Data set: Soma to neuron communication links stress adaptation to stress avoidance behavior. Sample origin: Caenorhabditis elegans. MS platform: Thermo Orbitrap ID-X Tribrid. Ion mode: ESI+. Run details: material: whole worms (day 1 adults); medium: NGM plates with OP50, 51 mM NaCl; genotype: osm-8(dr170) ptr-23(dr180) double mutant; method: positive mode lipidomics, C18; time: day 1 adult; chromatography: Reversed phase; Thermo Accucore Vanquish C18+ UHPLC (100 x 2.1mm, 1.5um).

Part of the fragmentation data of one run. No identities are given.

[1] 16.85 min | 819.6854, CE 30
{86.096, 5}
{184.073, 100}
{185.077, 36}
{186.077, 27}
{187.081, 4}

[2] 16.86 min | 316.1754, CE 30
{88.112, 100}
{99.881, 92}
{102.091, 99}

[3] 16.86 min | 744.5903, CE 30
{95.086, 38}
{97.101, 40}
{109.102, 36}
{120.031, 39}
{184.074, 57}
{300.713, 35}
{339.291, 100}
{456.708, 48}
{603.567, 64}
{700.099, 32}
{719.553, 36}

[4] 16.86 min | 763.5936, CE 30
{102.127, 11}
{184.073, 100}
{185.077, 10}
{621.571, 10}
{622.577, 20}

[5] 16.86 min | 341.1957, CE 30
{58.353, 84}
{64.576, 100}
{96.587, 74}
{202.269, 66}
{267.295, 69}

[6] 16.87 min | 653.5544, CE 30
{285.341, 78}
{368.291, 82}
{410.333, 100}

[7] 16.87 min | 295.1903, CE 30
{67.605, 81}
{68.300, 74}
{84.339, 100}
{134.594, 70}
{225.601, 81}
{258.018, 73}

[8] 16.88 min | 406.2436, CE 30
{57.010, 47}
{87.091, 44}
{88.112, 100}
{95.878, 50}
{111.149, 46}
{331.064, 42}

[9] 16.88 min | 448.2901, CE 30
{51.927, 19}
{59.060, 41}
{88.112, 100}
{347.823, 20}

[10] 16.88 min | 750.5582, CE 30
{88.112, 100}
{350.093, 5}
{391.051, 5}
{636.635, 4}

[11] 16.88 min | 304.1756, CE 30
{51.332, 75}
{61.453, 88}
{67.729, 82}
{72.821, 100}
{124.803, 82}
{128.372, 78}
{138.345, 91}
{232.891, 78}

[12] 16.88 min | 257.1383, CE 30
{67.915, 100}

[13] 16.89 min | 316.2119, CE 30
{88.112, 100}
{102.092, 69}
{111.043, 73}
{316.214, 98}

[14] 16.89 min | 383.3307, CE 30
{97.857, 20}
{206.061, 21}
{381.437, 20}
{383.329, 100}

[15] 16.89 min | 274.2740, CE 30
{61.706, 13}
{70.812, 12}
{77.202, 11}
{136.910, 11}
{172.455, 14}
{215.479, 13}
{239.128, 25}
{274.273, 100}

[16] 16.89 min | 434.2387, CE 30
{74.096, 51}
{88.112, 100}
{113.052, 39}
{208.011, 49}
{320.811, 44}

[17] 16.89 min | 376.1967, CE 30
{53.967, 54}
{73.083, 45}
{88.106, 43}
{88.112, 100}
{99.044, 55}
{211.798, 53}

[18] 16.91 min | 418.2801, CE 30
{58.990, 29}
{80.096, 28}
{88.112, 100}
{128.994, 33}
{148.146, 29}
{189.963, 33}

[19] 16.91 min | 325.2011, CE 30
{58.625, 90}
{67.386, 100}
{87.234, 91}
{93.444, 95}
{93.557, 91}

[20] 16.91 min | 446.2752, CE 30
{59.060, 41}
{88.112, 100}
{102.128, 40}
{199.859, 28}
{271.117, 28}
{375.057, 28}

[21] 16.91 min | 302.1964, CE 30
{55.529, 81}
{75.508, 100}
{161.028, 95}

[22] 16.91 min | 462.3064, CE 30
{59.060, 58}
{88.112, 100}
{102.128, 79}
{177.950, 26}
{454.710, 28}

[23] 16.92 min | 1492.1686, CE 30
{184.074, 100}
{374.241, 52}
{484.469, 57}
{733.012, 58}
{786.617, 61}
{844.889, 60}
{1097.060, 53}

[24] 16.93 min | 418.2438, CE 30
{74.096, 37}
{88.112, 100}
{102.129, 25}
{198.081, 23}

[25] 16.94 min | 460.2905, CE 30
{70.982, 27}
{88.112, 86}
{102.128, 47}
{117.025, 27}
{119.085, 90}
{159.066, 100}
{165.996, 25}
{184.069, 30}
{200.048, 28}
{225.174, 26}
{383.315, 56}

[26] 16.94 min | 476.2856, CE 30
{59.060, 100}
{69.015, 38}
{88.075, 33}
{88.112, 76}
{197.235, 39}

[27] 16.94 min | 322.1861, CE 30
{51.246, 91}
{68.372, 89}
{83.631, 76}
{98.953, 81}
{136.643, 86}
{187.291, 86}
{193.504, 82}
{241.804, 100}
{242.098, 75}
{294.594, 80}

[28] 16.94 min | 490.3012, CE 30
{56.177, 18}
{59.060, 24}
{63.158, 16}
{63.748, 17}
{68.687, 19}
{81.660, 16}
{88.112, 100}
{110.181, 16}
{133.643, 19}

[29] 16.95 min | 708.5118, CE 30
{439.201, 8}
{495.265, 79}
{551.328, 100}
{607.389, 71}
{663.456, 31}
{675.036, 7}

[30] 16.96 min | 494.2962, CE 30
{66.079, 71}
{87.953, 65}
{88.112, 100}
{102.127, 80}
{161.972, 63}
{332.024, 88}
{350.109, 67}

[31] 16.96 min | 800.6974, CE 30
{163.236, 7}
{184.073, 100}
{250.254, 23}
{313.542, 8}

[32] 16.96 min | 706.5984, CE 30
{115.902, 88}
{234.741, 81}
{495.267, 100}
{592.220, 96}

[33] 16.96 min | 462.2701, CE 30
{59.060, 44}
{88.112, 100}
{102.128, 67}
{267.034, 48}
{308.921, 37}
{406.777, 40}

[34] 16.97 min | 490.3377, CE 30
{59.060, 37}
{88.112, 100}
{117.112, 17}
{437.356, 19}

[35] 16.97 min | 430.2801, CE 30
{88.112, 100}
{114.785, 26}
{325.191, 25}

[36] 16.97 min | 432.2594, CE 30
{62.858, 15}
{63.630, 15}
{88.112, 100}

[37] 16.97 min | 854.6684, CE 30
{94.964, 6}
{184.073, 14}
{854.668, 100}

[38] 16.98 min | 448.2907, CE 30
{76.953, 13}
{88.011, 13}
{88.112, 100}
{138.948, 12}

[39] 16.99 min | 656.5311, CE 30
{186.213, 17}
{265.843, 15}
{429.006, 18}
{530.093, 16}
{656.529, 100}

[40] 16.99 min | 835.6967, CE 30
{184.074, 100}
{239.030, 14}
{268.264, 17}
{287.277, 17}
{653.625, 21}
{654.636, 20}
{655.638, 45}

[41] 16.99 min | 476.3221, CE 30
{59.060, 92}
{88.112, 77}
{99.044, 100}
{100.168, 53}
{104.235, 55}
{119.538, 58}
{215.572, 56}
{471.598, 55}

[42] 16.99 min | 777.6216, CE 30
{118.861, 9}
{184.073, 29}
{441.431, 11}
{513.057, 12}
{636.627, 17}
{701.605, 32}
{712.018, 11}
{777.620, 100}

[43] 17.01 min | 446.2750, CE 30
{59.060, 41}
{64.955, 29}
{77.005, 31}
{88.112, 100}
{102.127, 41}
{121.103, 29}
{135.983, 33}
{151.092, 31}

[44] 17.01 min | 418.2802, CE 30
{59.060, 75}
{74.097, 51}
{88.112, 100}
{235.946, 41}
{296.200, 47}
{399.747, 52}

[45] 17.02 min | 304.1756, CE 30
{56.555, 69}
{57.803, 90}
{67.904, 100}
{137.817, 86}
{161.555, 79}

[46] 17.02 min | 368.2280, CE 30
{102.092, 89}
{147.918, 100}
{161.965, 88}
{180.094, 96}

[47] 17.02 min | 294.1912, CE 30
{131.965, 91}
{187.823, 100}

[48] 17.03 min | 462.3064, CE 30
{59.060, 38}
{88.112, 100}
{97.065, 41}
{102.128, 56}
{105.016, 32}
{211.095, 32}
{285.933, 31}

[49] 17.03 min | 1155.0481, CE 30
{167.004, 100}
{210.368, 100}

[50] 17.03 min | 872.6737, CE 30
{98.069, 15}
{121.101, 19}
{123.117, 17}
{184.076, 15}
{209.082, 27}
{303.122, 19}
{304.070, 15}
{374.839, 20}
{412.685, 19}
{688.620, 41}
{689.623, 100}
{813.616, 63}
{836.102, 18}

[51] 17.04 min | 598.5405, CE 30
{86.242, 93}
{174.327, 100}
{348.211, 96}

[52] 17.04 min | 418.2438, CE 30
{59.060, 62}
{88.112, 100}
{97.065, 39}
{102.128, 50}

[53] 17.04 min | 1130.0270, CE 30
{164.988, 50}
{340.322, 100}
{734.998, 71}

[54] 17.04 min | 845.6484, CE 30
{184.073, 100}
{541.423, 23}
{617.587, 66}
{790.214, 22}

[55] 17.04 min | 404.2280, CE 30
{59.060, 32}
{88.112, 100}
{103.102, 25}
{308.108, 28}

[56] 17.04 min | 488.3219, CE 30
{60.886, 29}
{88.112, 100}
{250.125, 31}
{266.745, 28}

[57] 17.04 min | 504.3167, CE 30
{59.060, 69}
{73.903, 39}
{88.112, 100}
{339.923, 34}

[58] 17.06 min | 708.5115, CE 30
{148.124, 7}
{191.182, 8}
{408.039, 6}
{439.201, 11}
{495.267, 100}
{551.327, 79}
{607.389, 54}
{663.455, 27}

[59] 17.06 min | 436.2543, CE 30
{57.070, 9}
{71.086, 14}
{149.023, 100}
{167.034, 15}

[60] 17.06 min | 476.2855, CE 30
{55.941, 38}
{88.112, 100}
{176.936, 40}
{259.754, 36}

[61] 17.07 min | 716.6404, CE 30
{89.060, 100}
{97.101, 58}
{133.086, 92}
{182.981, 39}
{307.811, 39}
{395.318, 63}

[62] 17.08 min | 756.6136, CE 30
{131.993, 36}
{174.812, 39}
{353.305, 85}
{365.302, 100}
{593.575, 50}
{626.514, 47}

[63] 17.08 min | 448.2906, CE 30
{59.061, 14}
{80.024, 12}
{88.112, 100}
{102.128, 17}

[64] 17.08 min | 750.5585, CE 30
{88.112, 100}

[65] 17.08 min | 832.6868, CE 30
{184.073, 100}
{226.094, 12}
{268.263, 22}
{286.275, 15}
{652.624, 58}

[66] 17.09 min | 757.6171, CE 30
{82.879, 10}
{85.101, 35}
{126.110, 11}
{250.253, 17}
{501.078, 11}
{549.084, 10}
{617.586, 100}

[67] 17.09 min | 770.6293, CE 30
{95.086, 18}
{97.102, 16}
{184.073, 24}
{353.306, 100}
{367.321, 22}
{418.307, 19}
{731.353, 16}

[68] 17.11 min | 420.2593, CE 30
{53.236, 41}
{59.060, 44}
{88.112, 100}
{151.106, 41}

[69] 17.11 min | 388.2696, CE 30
{59.060, 15}
{63.193, 13}
{65.004, 13}
{88.112, 100}
{98.546, 15}

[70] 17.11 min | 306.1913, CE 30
{57.102, 96}
{78.270, 100}
{231.287, 99}

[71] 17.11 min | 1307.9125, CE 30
{166.159, 49}
{240.202, 15}
{340.322, 37}
{508.803, 16}
{1271.940, 100}
{1272.942, 22}

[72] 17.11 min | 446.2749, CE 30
{59.060, 18}
{68.892, 15}
{88.112, 100}
{169.086, 18}

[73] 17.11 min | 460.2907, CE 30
{59.060, 59}
{88.112, 94}
{102.128, 52}
{119.086, 99}
{159.065, 100}
{383.166, 28}
{383.316, 66}
{401.083, 28}
{436.116, 29}

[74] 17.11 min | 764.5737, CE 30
{102.128, 100}
{115.075, 5}
{145.839, 5}
{184.074, 10}
{235.880, 5}
{396.366, 5}
{499.586, 5}
{640.604, 7}
{684.194, 5}
{749.462, 5}

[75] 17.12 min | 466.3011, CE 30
{91.043, 92}
{120.077, 90}
{124.871, 88}
{423.943, 100}

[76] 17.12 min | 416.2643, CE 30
{50.909, 26}
{78.081, 29}
{88.112, 100}
{102.127, 24}

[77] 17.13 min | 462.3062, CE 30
{59.060, 31}
{88.112, 100}
{97.065, 34}
{101.956, 25}
{102.127, 53}
{187.162, 32}
{218.905, 29}
{330.395, 30}
{375.436, 31}

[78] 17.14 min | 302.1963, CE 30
{62.993, 81}
{63.947, 77}
{76.449, 82}
{85.879, 99}
{98.677, 100}
{128.732, 92}
{129.660, 100}
{160.461, 86}

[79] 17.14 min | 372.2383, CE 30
{63.826, 21}
{74.096, 21}
{76.854, 23}
{88.112, 100}
{102.128, 22}
{123.667, 22}
{157.284, 22}
{219.344, 23}

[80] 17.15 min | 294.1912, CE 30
{55.004, 93}
{59.314, 91}
{94.578, 88}
{98.317, 89}
{206.539, 100}

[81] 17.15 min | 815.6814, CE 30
{184.073, 48}
{238.253, 19}
{239.256, 7}
{250.253, 100}
{251.256, 44}
{268.264, 9}
{269.268, 4}
{605.607, 8}
{616.603, 9}
{617.606, 29}
{619.619, 7}
{635.617, 9}

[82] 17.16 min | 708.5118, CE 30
{179.212, 11}
{197.885, 10}
{252.872, 11}
{425.257, 12}
{425.341, 11}
{439.201, 12}
{472.796, 11}
{495.266, 97}
{551.329, 97}
{607.392, 100}
{663.455, 43}

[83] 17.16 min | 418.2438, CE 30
{59.060, 40}
{88.112, 100}
{102.127, 34}
{106.041, 33}
{336.757, 36}
{383.466, 32}

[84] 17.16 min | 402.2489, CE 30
{51.024, 27}
{74.096, 26}
{81.971, 29}
{88.112, 100}
{102.128, 51}

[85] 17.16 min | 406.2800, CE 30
{51.977, 80}
{62.463, 73}
{77.756, 82}
{88.112, 100}

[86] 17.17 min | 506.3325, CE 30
{88.112, 100}
{102.127, 23}
{158.018, 19}
{263.285, 19}

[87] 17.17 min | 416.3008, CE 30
{59.061, 36}
{65.243, 36}
{88.112, 100}
{102.128, 47}
{104.842, 34}

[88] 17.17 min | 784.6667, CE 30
{84.938, 10}
{88.112, 14}
{151.862, 13}
{184.073, 31}
{250.252, 100}
{570.538, 12}

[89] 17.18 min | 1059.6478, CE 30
{115.935, 9}
{119.085, 100}
{263.128, 30}
{495.271, 14}
{551.331, 12}
{696.512, 11}

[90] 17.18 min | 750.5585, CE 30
{88.112, 100}

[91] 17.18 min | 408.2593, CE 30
{64.742, 61}
{67.522, 61}
{72.568, 54}
{97.065, 68}
{195.122, 100}
{203.923, 58}
{212.583, 71}
{216.685, 61}
